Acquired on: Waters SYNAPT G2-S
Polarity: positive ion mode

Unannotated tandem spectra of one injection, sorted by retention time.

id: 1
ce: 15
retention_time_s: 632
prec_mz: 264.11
masses: [72.0567,96.0825,102.0681,114.0675,120.0565,126.9982,129.0029,130.0814,138.0923,139.0526,140.0692,142.9818,147.0052,184.8953,186.0889,187.8819,194.1327,207.1861,210.8887,212.2490,225.1159,246.1064]
heights: [69,45,39,53,51,51,56,39,42,41,41,53,36,63,36,41,36,63,37,41,100,36]

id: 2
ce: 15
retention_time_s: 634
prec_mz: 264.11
masses: [57.0820,58.0422,68.0633,69.0487,73.0586,93.0818,108.0568,109.0889,110.9884,114.0679,122.0716,123.0567,135.9401,144.0771,147.0062,156.0739,156.9752,166.0589,180.1098,198.9407,228.0936,238.2685]
heights: [25,30,30,33,32,31,25,27,24,77,24,32,35,100,25,25,31,28,25,29,48,29]

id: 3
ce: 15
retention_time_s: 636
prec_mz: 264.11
masses: [72.0576,80.0638,81.0452,84.0582,87.0438,109.0648,123.0652,132.0782,133.0787,133.8732,135.0109,146.0718,156.0740,174.1072,178.0889,181.1084,183.9368,193.1301,210.0842,227.0782,228.0957,230.9086]
heights: [41,53,51,51,41,40,44,74,51,41,47,59,38,78,54,53,38,34,74,37,100,50]

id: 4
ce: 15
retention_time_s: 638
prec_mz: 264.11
masses: [69.0833,95.0978,95.1016,105.0838,108.1027,109.1146,114.0685,116.9974,132.0770,144.0791,155.0458,163.0924,169.0606,185.1037,207.0280,210.0869,222.1416,228.0933,230.0997,232.8895,244.8921,246.1042]
heights: [26,25,35,31,41,51,100,36,65,58,24,31,35,49,56,81,29,38,32,32,26,40]

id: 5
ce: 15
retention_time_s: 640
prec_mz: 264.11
masses: [71.0239,106.0781,114.0693,156.0791,156.9029,162.1009,163.0316,167.0941,173.1223,174.0925,176.1207,190.0266,198.9899,202.1035,222.1380,223.1115,228.2198,228.8536,239.1429,246.1043,249.1912,254.0206]
heights: [68,50,86,75,98,61,70,92,59,66,86,50,50,70,70,57,66,100,55,75,95,73]

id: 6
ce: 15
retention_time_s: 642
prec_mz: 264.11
masses: [73.0419,81.0829,88.0341,95.0741,98.0731,98.9876,106.0053,114.0795,115.0713,119.0982,126.0693,132.0776,132.0912,137.1484,139.0528,154.0997,167.0933,177.8788,202.9093,207.0813,210.0885,215.1098]
heights: [64,100,42,61,63,68,32,45,37,53,37,48,60,35,32,56,53,44,40,42,42,47]

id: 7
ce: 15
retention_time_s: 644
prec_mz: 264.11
masses: [67.0652,67.9480,87.0445,95.0971,110.0750,113.9894,114.0689,114.0794,126.0668,129.0845,132.1125,138.0674,140.9586,156.0784,167.0941,179.9368,187.0904,199.1348,220.1187,223.0164,228.0941,238.9205]
heights: [38,48,52,41,44,59,95,50,76,72,45,38,47,40,36,43,100,48,55,38,86,41]

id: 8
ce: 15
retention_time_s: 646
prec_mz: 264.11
masses: [73.0599,97.0407,108.0573,109.1014,110.0726,122.0329,123.0586,132.0745,139.9018,153.0815,156.0767,158.0593,168.0958,174.0854,207.0857,210.0905,210.1049,219.8869,228.0949,237.1489,246.1076,256.8923]
heights: [28,22,23,22,51,24,100,47,65,30,83,36,22,24,22,29,36,26,34,28,53,29]

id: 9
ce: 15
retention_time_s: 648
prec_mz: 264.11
masses: [73.0587,85.0399,94.0414,96.0739,105.0828,108.0552,114.0654,119.0992,129.0849,132.0764,138.0675,142.9860,154.8908,175.0889,182.9724,189.0189,192.0719,209.9132,213.0524,219.2366,220.1203,221.1023]
heights: [54,64,47,49,100,36,100,85,85,41,38,49,38,47,36,51,36,58,38,42,44,78]

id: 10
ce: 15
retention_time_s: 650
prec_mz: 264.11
masses: [58.0772,68.0626,72.0575,80.0591,131.0037,134.0937,139.0490,142.1728,156.0791,156.9015,162.0665,166.1070,167.0913,179.1535,181.0809,224.1110,238.2611,245.1570,246.1071,247.1577,247.9588,249.1991]
heights: [67,70,93,51,51,72,72,51,51,70,79,65,49,100,49,51,67,51,67,58,49,60]

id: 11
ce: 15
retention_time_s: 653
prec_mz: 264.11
masses: [67.0674,83.0601,91.0689,95.0975,107.1013,112.0863,116.0557,120.0567,126.0749,129.0859,135.1296,137.9468,138.0900,159.0083,163.0629,168.0753,184.8976,205.0998,213.0809,224.0255,246.1095,247.1233]
heights: [42,40,53,45,47,55,49,49,45,87,89,51,77,49,72,43,100,51,51,45,66,55]

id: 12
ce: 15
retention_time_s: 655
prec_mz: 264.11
masses: [75.9578,82.0859,83.0982,84.0557,108.0801,123.0926,125.0814,132.0739,134.0831,138.0679,152.9796,164.0776,164.8847,169.0609,170.0251,174.0632,181.0671,205.0935,210.0840,210.0951,213.1219,228.0930]
heights: [49,51,100,48,49,95,49,60,55,91,65,56,58,58,56,47,65,49,100,47,60,79]

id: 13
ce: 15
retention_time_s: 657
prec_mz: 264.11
masses: [72.0574,95.0973,98.1067,108.0569,116.9875,127.0653,137.0335,138.0691,139.0531,148.0589,154.9664,176.0323,192.9227,194.1092,197.1020,199.1069,199.1216,206.1496,216.0921,223.9906,235.0948,247.1088]
heights: [100,58,35,59,28,64,57,41,68,28,31,31,47,34,28,28,38,28,66,31,42,39]

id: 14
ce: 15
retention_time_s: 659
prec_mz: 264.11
masses: [51.8999,55.0667,80.0608,98.0713,98.1088,105.0828,109.0431,112.0526,114.0678,126.0707,133.1118,139.0965,140.0518,144.0763,151.1000,156.0762,182.1237,187.1604,201.1281,209.2178,210.0859,228.0818]
heights: [30,31,61,30,41,35,31,30,35,50,55,35,41,45,34,47,34,100,32,34,49,53]

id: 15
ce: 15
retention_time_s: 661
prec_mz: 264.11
masses: [60.0569,81.0460,84.0558,86.9431,91.0690,93.0838,97.1131,107.1007,129.1493,132.0913,145.0635,149.0225,170.0933,174.0879,185.1094,198.0861,208.1227,222.0616,225.8669,240.0098,245.1415,245.2367]
heights: [59,59,69,63,88,75,59,69,69,69,63,63,66,94,66,72,66,66,63,100,72,63]

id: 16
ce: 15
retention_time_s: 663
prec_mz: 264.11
masses: [72.0463,95.0990,99.0810,105.0817,114.0670,121.0769,123.0751,133.1144,144.0763,156.0784,157.9032,175.9861,192.0753,192.1019,193.1324,208.0634,222.8896,224.1509,228.0921,242.7964,246.1041,247.0134]
heights: [20,62,21,56,67,31,36,50,43,26,23,24,48,21,23,40,23,35,58,28,100,25]

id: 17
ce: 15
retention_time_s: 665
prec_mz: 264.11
masses: [69.0563,73.0591,82.0659,84.9757,106.0156,129.0897,132.0805,132.9995,135.0870,138.0649,140.0829,149.0862,149.1471,161.1059,168.0726,174.0898,185.1000,189.0209,199.1311,227.1117,230.1729,246.1246]
heights: [52,34,45,43,34,38,62,40,35,34,34,40,45,35,42,62,35,100,78,40,63,45]

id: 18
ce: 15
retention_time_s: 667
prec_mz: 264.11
masses: [69.0827,70.0503,73.0596,82.0522,83.0247,83.0966,90.9173,94.0413,109.1137,110.0719,130.0573,132.0788,133.0456,136.1089,146.0819,173.1011,183.0870,190.1771,228.0988,245.1245,246.1040,258.0748]
heights: [36,61,63,38,25,24,56,41,33,22,26,40,66,24,32,29,25,31,36,28,100,39]

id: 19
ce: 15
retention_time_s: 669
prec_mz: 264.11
masses: [82.0385,91.0706,107.0980,116.9643,119.0834,124.9690,129.0859,138.0699,146.0739,147.0660,156.9040,174.0878,177.0781,183.0402,226.0230,227.1095,227.1141,229.1708,232.9122,246.1046,258.9787,262.1122]
heights: [40,42,33,38,35,40,100,40,38,35,33,73,37,38,42,39,38,67,87,67,53,38]

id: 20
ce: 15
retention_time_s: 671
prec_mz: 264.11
masses: [68.0626,73.0605,81.0831,95.0996,107.0598,115.0677,121.1172,130.0891,138.0674,144.0767,145.1138,156.9012,160.9972,173.1317,175.0687,183.9752,189.0161,191.0915,211.0654,216.0903,218.8786,220.9105]
heights: [53,45,43,58,43,43,52,94,43,70,85,100,55,45,45,45,66,60,43,51,62,68]

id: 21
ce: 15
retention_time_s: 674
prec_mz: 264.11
masses: [59.0605,81.0791,95.0953,110.0722,123.1117,125.0837,126.0707,132.0782,139.0739,148.0513,153.1388,155.9833,156.0727,163.0992,176.1207,181.1094,191.0998,201.8763,228.1007,236.1009,245.1246,248.9575]
heights: [36,39,42,45,47,40,48,67,53,39,69,48,36,72,53,45,45,100,74,39,50,44]

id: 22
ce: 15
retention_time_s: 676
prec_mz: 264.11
masses: [85.0571,91.0671,95.0634,96.0587,96.9499,103.0528,107.0970,108.0935,115.0504,126.0705,132.0787,134.0743,135.1302,146.0739,169.1044,174.9904,175.0922,181.1007,204.0993,218.8807,228.0957,245.8441]
heights: [41,61,55,43,59,65,78,48,61,47,49,75,57,43,55,55,61,94,55,57,100,47]

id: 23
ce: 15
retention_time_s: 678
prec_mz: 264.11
masses: [68.0614,85.0403,91.0696,95.0987,97.0875,99.0910,105.0846,109.1020,110.0082,114.0685,114.0812,129.0411,129.0840,130.0421,139.1015,146.0718,154.0183,157.1147,179.1197,185.1055,189.1779,241.1205]
heights: [33,51,100,30,34,45,41,34,34,29,27,30,32,37,36,27,42,37,30,29,30,36]

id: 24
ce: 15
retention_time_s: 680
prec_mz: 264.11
masses: [84.9736,91.0688,96.0994,98.0736,114.0675,119.0981,123.0682,123.1058,129.0839,132.0821,139.0990,144.0785,155.0995,161.1477,163.0985,179.0675,181.0551,199.7929,229.0093,245.1235,246.1072,249.1616]
heights: [38,42,45,33,68,40,33,43,60,80,33,52,35,55,70,40,72,55,33,33,100,50]

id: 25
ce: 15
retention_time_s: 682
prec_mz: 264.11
masses: [60.0545,62.9134,72.0568,96.0935,103.0501,107.1011,110.0727,128.0822,134.1121,136.0708,136.9767,137.0828,138.0675,152.0862,156.0918,157.1175,162.0297,167.0905,173.1123,175.0023,223.1082,244.0819]
heights: [50,58,59,50,54,84,71,48,52,56,66,70,52,72,54,64,78,100,74,64,78,60]

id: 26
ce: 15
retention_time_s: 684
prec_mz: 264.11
masses: [69.0451,91.0538,96.0568,97.1143,100.0643,103.0726,114.0828,123.1048,132.0787,156.0757,167.0968,174.0660,174.0878,175.1221,189.1759,200.0979,206.8892,207.1850,210.0968,218.1113,223.1366,246.1043]
heights: [41,38,72,92,40,34,35,47,78,81,54,57,100,62,46,37,65,35,47,63,57,46]

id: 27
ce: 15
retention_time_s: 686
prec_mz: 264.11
masses: [56.9757,96.0332,97.0768,109.0658,121.0884,121.1167,127.1231,132.0788,139.0965,144.0792,147.0645,151.9989,167.0939,170.1987,179.0845,192.0773,202.8866,210.0865,215.1113,246.1073,246.1964,247.1059]
heights: [38,40,44,38,48,40,33,73,43,32,100,33,33,68,35,65,38,41,48,92,48,38]

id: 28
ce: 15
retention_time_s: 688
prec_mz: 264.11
masses: [59.9415,73.0586,83.0227,92.0722,93.0752,97.1130,121.0883,124.1007,125.9840,129.0851,156.0786,156.9011,161.1422,167.0936,168.0803,184.8908,185.1057,185.9753,206.9640,211.2182,237.0790,246.1030]
heights: [26,25,30,25,21,20,20,19,26,83,32,21,20,67,23,37,30,32,26,30,24,100]

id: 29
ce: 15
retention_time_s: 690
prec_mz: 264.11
masses: [60.0539,62.8885,71.0621,73.0592,95.0995,108.0573,114.0676,116.9392,122.0722,128.0834,132.0776,139.0527,146.0791,146.0923,173.1452,174.0869,175.1552,175.9993,197.8802,202.8897,207.1451,246.1964]
heights: [38,48,42,60,52,37,55,45,38,47,100,35,45,43,47,40,47,38,68,50,40,60]

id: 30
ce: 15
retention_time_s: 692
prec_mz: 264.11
masses: [73.0609,74.0594,91.0691,114.0666,115.0522,120.1019,126.0686,129.0868,145.0077,156.0760,158.9134,165.8757,176.1207,183.0868,184.9515,197.1019,205.1684,209.1379,214.1310,219.2214,246.0379,247.9624]
heights: [68,41,100,50,67,50,67,40,33,38,33,35,53,43,47,55,40,37,43,50,38,62]

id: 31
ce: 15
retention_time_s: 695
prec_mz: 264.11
masses: [72.9518,81.0819,91.0725,93.0688,96.0566,98.9965,107.0965,123.0688,127.0640,129.0833,131.0835,132.0788,157.8290,173.0990,201.8738,210.0844,210.0893,220.2110,246.1044,249.1735,250.0033,260.1631]
heights: [10,20,12,11,10,100,16,10,10,14,12,16,10,12,10,12,11,17,20,10,12,12]

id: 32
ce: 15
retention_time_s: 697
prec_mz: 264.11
masses: [68.0610,69.0829,72.0552,74.0563,95.0979,97.0405,98.9965,108.0566,110.0707,120.0970,130.0023,132.0781,146.0686,159.1399,168.1040,169.0957,173.1479,185.1048,219.1466,228.0962,246.1008,247.2140]
heights: [46,34,36,42,43,36,100,45,63,61,42,58,40,38,48,69,42,54,40,66,74,42]

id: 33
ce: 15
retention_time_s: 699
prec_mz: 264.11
masses: [80.0489,91.0705,98.9982,108.0816,109.0864,131.8778,132.0585,138.0918,145.0845,147.1236,150.0679,156.0781,167.0950,168.8817,170.0957,177.2205,186.0797,186.0873,195.1287,198.1057,210.0866,220.1410]
heights: [38,44,39,56,48,46,38,84,38,41,54,38,100,82,38,48,46,75,56,43,38,43]

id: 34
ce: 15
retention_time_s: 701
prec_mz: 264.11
masses: [55.0677,97.0788,111.0559,114.0695,115.0758,123.1290,132.0773,135.1281,140.8740,149.1109,156.0745,165.0837,174.0695,174.0883,175.0946,193.1046,195.0784,204.1624,209.1263,210.0869,222.1234,246.1037]
heights: [55,33,32,100,33,75,57,32,51,40,51,39,32,35,36,36,32,39,44,37,32,33]

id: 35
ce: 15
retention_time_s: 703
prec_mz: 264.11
masses: [79.0661,95.0991,98.9981,108.0590,112.0495,114.0663,114.0792,119.0978,126.0681,129.0820,135.1278,150.0679,151.1003,152.9893,156.0807,175.1610,210.0865,214.0153,221.1329,245.2371,246.1089,251.1726]
heights: [42,50,42,56,44,62,60,66,42,52,58,72,52,82,54,48,51,66,50,44,100,66]

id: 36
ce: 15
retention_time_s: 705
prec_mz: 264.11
masses: [69.0442,69.0831,81.0456,82.0777,91.0663,113.0708,129.0839,140.0755,142.0605,146.0948,151.1567,154.0591,163.1578,167.0946,168.0785,178.1258,196.0962,219.1435,221.0728,239.9139,246.0991,247.1540]
heights: [40,91,49,68,53,49,49,38,40,49,45,92,43,100,36,40,45,60,38,38,72,53]

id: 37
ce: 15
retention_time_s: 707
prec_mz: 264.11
masses: [79.0663,86.0738,91.0688,96.0566,107.0960,128.0830,132.0904,167.0911,168.0813,169.9868,184.8772,186.0886,200.0640,200.8662,210.0868,217.0490,222.1935,230.0933,239.2509,246.1066,258.9098,264.1117]
heights: [38,83,100,36,52,48,55,38,50,36,83,69,40,40,38,45,55,45,40,93,79,57]

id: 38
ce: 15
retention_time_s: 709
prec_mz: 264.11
masses: [55.0642,72.0587,81.0442,109.1153,115.0829,129.0799,129.0856,130.0619,132.0802,141.0786,149.0789,160.9840,161.1412,177.1246,186.0706,205.0063,210.0856,210.9365,220.8907,224.0786,238.2648,246.1066]
heights: [27,98,36,43,28,28,42,42,100,37,32,29,31,38,27,27,63,29,31,35,27,67]

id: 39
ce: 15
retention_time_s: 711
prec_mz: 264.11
masses: [72.0562,91.0704,102.0879,108.0594,112.0521,114.1166,125.0548,129.0864,132.0775,132.0912,133.0931,145.1139,147.0778,150.0679,155.0914,156.0755,167.0333,170.0708,210.0840,229.9871,245.2324,247.2478]
heights: [41,100,27,29,39,37,43,68,86,41,38,47,28,38,28,28,29,48,67,42,44,37]

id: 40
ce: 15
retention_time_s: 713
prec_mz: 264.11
masses: [67.0663,83.0209,92.0616,95.0993,97.0595,102.9597,105.0457,122.0698,131.0809,137.0831,149.9474,171.0924,172.0913,173.9742,176.1236,192.8862,202.0125,202.9722,210.0859,228.0915,228.0967,238.0793]
heights: [51,55,100,37,72,32,60,32,39,34,34,32,39,45,35,43,46,59,32,57,67,42]

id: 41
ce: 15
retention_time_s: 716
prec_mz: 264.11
masses: [61.0426,72.0655,73.0772,101.0352,109.1148,110.0730,119.0989,129.0858,131.0843,132.0801,133.1142,139.0939,142.0659,144.1337,152.0583,164.9910,167.9944,168.0375,186.0856,195.0965,245.2332,246.1034]
heights: [52,46,39,40,100,38,42,93,47,53,39,52,41,39,40,41,47,40,44,40,44,68]

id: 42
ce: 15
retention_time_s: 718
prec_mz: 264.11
masses: [68.0623,72.0571,92.0719,95.0635,103.0669,109.1154,110.0732,112.0531,114.0797,125.1091,129.0858,151.1002,156.0761,167.0915,167.1188,175.1126,189.1767,210.0859,218.0625,221.8402,246.1039,247.1078]
heights: [48,26,33,36,27,48,37,28,31,43,100,35,37,51,27,35,43,48,90,30,72,55]

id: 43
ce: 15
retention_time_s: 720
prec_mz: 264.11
masses: [68.0598,72.0580,73.0586,95.0995,98.1107,107.0645,109.1159,114.0700,129.0846,132.0784,138.1392,147.0050,147.1226,152.0771,167.0944,170.0933,182.0910,182.1070,193.2082,221.1266,226.0084,228.1029]
heights: [61,50,70,82,70,61,72,59,77,95,50,52,52,52,79,55,57,70,59,100,75,55]

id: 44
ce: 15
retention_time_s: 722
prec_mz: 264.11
masses: [55.0674,67.0663,91.0709,93.0836,95.0739,99.1048,109.0889,112.0554,121.0233,132.0787,133.0752,133.1098,139.0558,149.1457,151.1174,164.9417,174.0904,181.1051,186.1084,194.0841,199.1353,237.1946]
heights: [88,73,100,46,44,31,67,36,29,42,26,35,49,34,49,36,26,28,34,54,35,95]

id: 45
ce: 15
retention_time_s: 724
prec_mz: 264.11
masses: [84.0595,93.0815,95.1012,109.0601,114.0682,122.0714,126.1369,127.0631,138.0930,149.1432,159.0959,165.0899,174.0844,180.0956,193.1185,197.0997,198.1028,210.1282,212.0078,221.0208,225.1989,229.0979]
heights: [48,41,48,44,52,54,63,43,43,52,52,69,83,69,44,43,100,42,42,59,54,50]

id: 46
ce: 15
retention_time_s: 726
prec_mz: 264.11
masses: [67.0669,69.0832,73.0578,81.0462,81.0831,96.0566,102.0702,105.0547,107.0980,109.1132,109.1179,110.0713,129.0871,165.0663,169.0983,179.1566,179.1898,210.1262,224.0714,228.0962,236.1177,247.2508]
heights: [88,31,64,71,100,33,42,29,95,45,85,31,43,34,45,31,27,27,33,51,28,41]

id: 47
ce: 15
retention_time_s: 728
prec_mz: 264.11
masses: [57.0463,67.0665,69.0814,83.0508,83.0992,95.0982,107.0972,109.1127,120.0564,121.1130,132.0586,137.0829,138.0840,144.1280,148.1014,166.1331,166.1373,177.1759,197.0680,223.1953,246.1041,247.2468]
heights: [41,41,52,22,43,100,31,99,22,44,20,31,25,26,23,66,35,20,21,22,23,30]

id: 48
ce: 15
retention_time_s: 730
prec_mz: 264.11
masses: [55.0305,81.0810,83.0967,95.0975,99.0930,103.0506,109.1133,110.0714,121.1131,129.0865,132.0789,137.1440,141.0672,149.1476,152.0846,156.0782,166.1340,186.9809,189.1062,213.0367,246.1069,249.8751]
heights: [16,15,35,100,18,16,60,35,25,27,22,24,18,29,16,16,87,16,17,16,47,16]

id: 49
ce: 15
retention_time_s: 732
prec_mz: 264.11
masses: [55.0674,67.0671,69.0568,91.0728,95.0961,95.0992,105.9786,109.1115,111.1293,118.0636,138.0673,166.0589,166.8797,169.0922,182.0121,195.0906,203.1395,208.1435,223.0477,228.0934,241.0445,264.1124]
heights: [39,63,48,28,100,30,30,28,40,51,34,38,37,31,37,38,37,41,28,30,46,36]

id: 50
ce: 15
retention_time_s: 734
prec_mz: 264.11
masses: [55.0664,81.0841,83.0226,83.0994,91.0686,95.0955,95.0992,96.0544,98.0743,114.0670,121.0883,123.1288,127.0725,132.0771,156.0742,166.0816,186.0898,195.1260,198.9958,207.1087,222.1922,246.1048]
heights: [39,40,47,41,66,37,100,35,54,44,34,66,53,44,54,40,33,49,32,60,34,63]

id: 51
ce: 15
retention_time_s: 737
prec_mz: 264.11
masses: [82.0407,96.0584,97.0432,98.9959,101.1275,107.0140,107.0979,108.0577,111.1044,121.1151,124.1242,134.0729,135.1278,149.1449,152.0125,155.1087,174.0681,174.0865,186.9991,226.2660,227.1381,264.1127]
heights: [52,59,44,76,53,44,63,44,48,54,44,46,69,56,43,52,43,100,44,48,44,94]

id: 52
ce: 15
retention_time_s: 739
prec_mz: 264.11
masses: [82.0408,83.0465,84.0532,85.0442,91.0709,95.0612,95.0975,114.0677,119.0990,132.0561,132.0765,135.1298,137.1446,166.0844,180.1360,186.0859,195.0068,197.0977,200.1021,202.0145,226.0821,228.0952]
heights: [29,56,26,28,35,29,26,56,45,26,100,27,33,33,33,66,27,42,29,58,27,33]

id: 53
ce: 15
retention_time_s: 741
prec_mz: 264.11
masses: [69.0823,83.0985,91.0714,93.0841,100.0295,114.0678,121.0753,129.0858,132.0827,144.0788,156.0765,163.1508,167.0927,172.0629,177.1302,180.9381,198.0873,205.1388,209.1033,210.0841,215.1141,221.0408]
heights: [47,100,56,61,42,37,46,46,43,46,74,42,46,56,56,40,53,40,55,44,60,54]

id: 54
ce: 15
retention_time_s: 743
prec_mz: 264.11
masses: [69.0832,70.0823,85.0786,95.0975,107.0999,108.0596,114.0657,114.0693,123.0915,123.1312,129.0856,159.0932,159.1026,165.9863,165.9910,181.1312,185.0982,186.0899,210.0841,226.1025,246.1057,250.1364]
heights: [50,35,48,38,38,40,54,96,78,60,46,57,41,100,36,51,81,44,41,40,82,38]

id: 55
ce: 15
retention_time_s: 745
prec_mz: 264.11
masses: [57.0472,81.0793,84.0676,96.0564,109.1148,110.0740,114.0701,128.0835,132.0694,132.0763,134.9905,138.0654,144.0634,145.1149,148.0988,165.1736,192.0746,197.0948,218.1840,240.0034,246.1053,247.2484]
heights: [53,64,44,69,85,80,51,47,54,49,51,88,78,64,69,64,56,49,67,51,100,67]

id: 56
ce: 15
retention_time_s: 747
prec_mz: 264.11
masses: [83.0767,85.0403,91.0699,95.1004,100.1222,109.9716,115.0504,115.0725,116.0830,121.0523,122.0884,123.1319,136.0881,149.1458,154.1205,174.1153,201.8776,210.0836,241.1037,245.1207,246.1042,246.1106]
heights: [37,39,88,63,42,43,69,69,34,45,100,37,73,36,70,48,57,84,36,45,38,39]

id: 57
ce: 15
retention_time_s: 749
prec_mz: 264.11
masses: [69.0847,73.0583,83.0989,84.0543,94.0772,95.0614,95.1001,109.0912,114.0664,115.1252,124.0886,128.0860,132.0814,133.0806,135.0962,142.0622,150.0819,175.0855,181.1401,193.1555,210.0884,246.1036]
heights: [84,48,54,100,46,55,48,52,66,59,84,61,59,93,52,84,48,48,59,48,59,100]

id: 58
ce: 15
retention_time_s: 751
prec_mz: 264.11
masses: [57.0465,60.0576,67.0674,69.0826,83.0967,85.0331,95.1007,109.0906,122.0933,124.0977,129.0855,131.8803,164.1254,164.9947,171.0796,184.8963,191.1896,207.0825,210.0840,212.0922,228.0965,243.0280]
heights: [59,69,57,47,61,53,63,49,73,61,69,47,53,47,63,57,84,100,53,86,67,53]

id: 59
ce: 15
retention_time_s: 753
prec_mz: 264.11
masses: [83.0233,88.0523,94.0794,96.0588,97.0553,105.0525,114.1168,116.1510,121.0884,128.0860,133.1106,138.1167,159.0808,163.1235,181.0042,219.0694,219.8741,220.1015,222.1822,228.0978,229.1004,250.1903]
heights: [98,55,55,89,59,57,61,100,54,59,57,68,52,52,77,80,86,64,95,91,93,59]

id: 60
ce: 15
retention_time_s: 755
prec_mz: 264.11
masses: [80.0643,80.0690,86.1085,107.1012,114.0788,120.1046,129.0861,132.0778,133.9846,136.0523,137.0818,138.0921,144.0766,167.0917,168.1355,181.0729,188.0943,210.0871,223.0983,225.1237,227.1085,246.1040]
heights: [28,24,27,25,26,31,42,79,33,31,31,29,50,62,24,29,29,50,29,100,25,35]

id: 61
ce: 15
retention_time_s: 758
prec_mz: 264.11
masses: [91.0705,94.0775,96.0566,124.0756,129.0815,129.0867,131.0611,132.0766,147.0634,148.0349,154.9826,157.0633,164.1282,167.0940,175.0934,194.9733,198.0874,210.0860,214.9934,221.1481,245.2302,264.1120]
heights: [48,41,56,52,49,53,41,40,63,46,56,90,100,49,50,50,46,53,41,59,43,44]

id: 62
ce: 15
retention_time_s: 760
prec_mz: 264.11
masses: [67.0670,68.0624,69.0830,83.0226,86.1178,105.0822,110.0747,119.0471,119.0734,132.0749,133.0636,137.0842,144.0760,147.0652,163.1011,166.1040,170.0848,206.0992,219.0303,228.0923,238.1756,245.1225]
heights: [36,34,41,36,33,47,64,32,34,100,40,44,33,75,34,32,39,42,41,71,36,42]

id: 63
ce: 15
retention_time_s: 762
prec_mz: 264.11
masses: [73.0591,77.9517,80.9611,81.0830,95.0992,107.0975,110.0725,129.0880,132.0773,136.1005,140.0957,165.0792,174.1070,179.1407,180.1592,209.0505,210.0889,226.1017,228.0928,229.0192,237.2137,246.1024]
heights: [72,42,35,36,35,42,68,88,100,40,47,53,33,84,33,33,54,51,72,42,37,73]
